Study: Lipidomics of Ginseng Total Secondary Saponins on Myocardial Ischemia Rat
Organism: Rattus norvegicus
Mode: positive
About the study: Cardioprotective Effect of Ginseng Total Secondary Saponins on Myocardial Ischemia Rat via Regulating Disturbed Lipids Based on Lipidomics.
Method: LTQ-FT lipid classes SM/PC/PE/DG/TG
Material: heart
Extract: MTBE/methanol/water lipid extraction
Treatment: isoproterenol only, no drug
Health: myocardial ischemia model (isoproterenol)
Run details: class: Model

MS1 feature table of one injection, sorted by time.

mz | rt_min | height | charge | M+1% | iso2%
724.568 | 3.31 | 3.8e3 | - | - | -
837.653 | 3.44 | 5.0e3 | - | - | -
814.545 | 3.45 | 1.2e3 | - | - | -
599.548 | 3.77 | 1.9e3 | - | - | -
809.622 | 3.94 | 2.3e3 | - | - | -
793.597 | 4.43 | 3.0e3 | - | - | -
696.537 | 4.45 | 3.3e3 | - | - | -
928.665 | 5.03 | 2.0e3 | - | - | -
570.930 | 5.23 | 7.2e3 | - | - | -
572.928 | 5.23 | 3.1e3 | - | - | -
696.537 | 5.56 | 3.7e3 | - | - | -
406.352 | 5.57 | 3.9e3 | - | - | -
928.665 | 5.59 | 2.2e3 | - | - | -
697.540 | 5.61 | 1.8e3 | - | - | -
752.249 | 5.72 | 3.5e3 | 1 | 45 | -
703.501 | 5.81 | 1.7e3 | - | - | -
820.237 | 5.83 | 2.6e3 | - | - | -
783.426 | 5.97 | 8.0e3 | - | - | -
785.424 | 5.99 | 3.9e3 | - | - | -
703.499 | 6.17 | 1.8e3 | - | - | -
426.321 | 6.19 | 4.9e3 | - | - | -
402.321 | 6.45 | 5.0e3 | - | - | -
590.237 | 6.55 | 1.9e3 | - | - | -
814.545 | 6.59 | 1.2e3 | - | - | -
697.541 | 6.64 | 2.4e3 | - | - | -
440.337 | 6.66 | 4.5e3 | - | - | -
681.517 | 6.74 | 3.0e3 | - | - | -
669.214 | 6.89 | 3.5e3 | - | - | -
810.624 | 6.91 | 3.7e3 | - | - | -
928.664 | 7.01 | 4.4e3 | - | - | -
816.584 | 7.03 | 4.5e3 | - | - | -
454.353 | 7.06 | 4.1e3 | - | - | -
696.537 | 7.14 | 7.5e3 | 1 | 51 | -
663.290 | 7.14 | 2.2e3 | - | - | -
522.259 | 7.16 | 6.0e3 | - | - | -
452.277 | 7.18 | 7.5e3 | - | - | -
592.264 | 7.21 | 7.2e3 | - | - | -
544.265 | 7.21 | 4.4e3 | - | - | -
478.352 | 7.28 | 5.1e3 | - | - | -
662.329 | 7.29 | 6.8e3 | - | - | -
